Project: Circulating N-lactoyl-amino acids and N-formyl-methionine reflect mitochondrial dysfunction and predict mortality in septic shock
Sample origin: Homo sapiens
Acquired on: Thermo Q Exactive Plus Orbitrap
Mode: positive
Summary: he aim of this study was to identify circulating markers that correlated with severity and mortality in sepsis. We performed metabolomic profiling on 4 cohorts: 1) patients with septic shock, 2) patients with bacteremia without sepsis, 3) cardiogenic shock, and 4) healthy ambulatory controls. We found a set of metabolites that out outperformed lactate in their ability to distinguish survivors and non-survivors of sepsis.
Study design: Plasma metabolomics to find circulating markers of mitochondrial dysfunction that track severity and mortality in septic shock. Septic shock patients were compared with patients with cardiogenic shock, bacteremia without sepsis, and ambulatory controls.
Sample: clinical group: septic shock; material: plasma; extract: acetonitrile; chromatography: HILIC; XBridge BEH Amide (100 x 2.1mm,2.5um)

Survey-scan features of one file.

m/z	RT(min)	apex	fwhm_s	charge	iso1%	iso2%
166.078	1.70	2.9e5	32	-	-	-
356.279	1.70	2.7e5	6	-	-	-
290.091	1.70	9.7e4	11	-	-	-
344.279	1.72	1.3e6	6	1	17	-
226.098	1.72	3.5e5	11	-	-	-
508.376	1.72	3.3e5	6	-	-	-
326.162	1.72	2.8e5	9	-	-	-
300.134	1.72	2.7e5	56	-	-	-
542.322	1.72	2.0e5	6	-	-	-
447.310	1.72	1.8e5	8	-	-	-
438.297	1.72	1.8e5	5	-	-	-
366.264	1.72	1.5e5	5	-	-	-
508.340	1.72	1.5e5	5	-	-	-
104.107	1.72	1.4e5	9	-	-	-
354.122	1.72	1.3e5	12	-	-	-
165.082	1.72	8.7e4	6	-	-	-
482.324	1.73	8.2e5	6	1	23	-
526.292	1.73	5.5e5	6	1	32	-
518.321	1.73	3.9e5	6	-	-	-
280.109	1.73	3.4e5	22	-	-	-
442.352	1.73	2.4e5	5	-	-	-
896.770	1.73	1.8e5	15	1	70	-
434.079	1.73	1.0e5	11	-	-	-
480.308	1.75	1.1e6	6	1	25	-
502.292	1.75	7.8e5	6	1	29	-
166.050	1.75	6.5e5	13	-	-	-
482.360	1.75	2.8e5	6	-	-	-
898.784	1.75	2.7e5	31	1	63	-
242.113	1.75	1.2e5	8	-	-	-
357.193	1.75	1.1e5	5	-	-	-
370.188	1.77	1.1e6	8	1	15	-
582.244	1.77	3.9e5	46	-	-	-
270.125	1.77	2.3e5	11	-	-	-
350.091	1.77	2.3e5	7	-	-	-
623.263	1.77	1.7e5	6	-	-	-
148.039	1.77	1.5e5	9	-	-	-
848.769	1.77	1.1e5	37	-	-	-
206.042	1.77	9.4e4	5	-	-	-
166.032	1.79	4.2e5	14	-	-	-
310.120	1.79	2.3e5	26	-	-	-
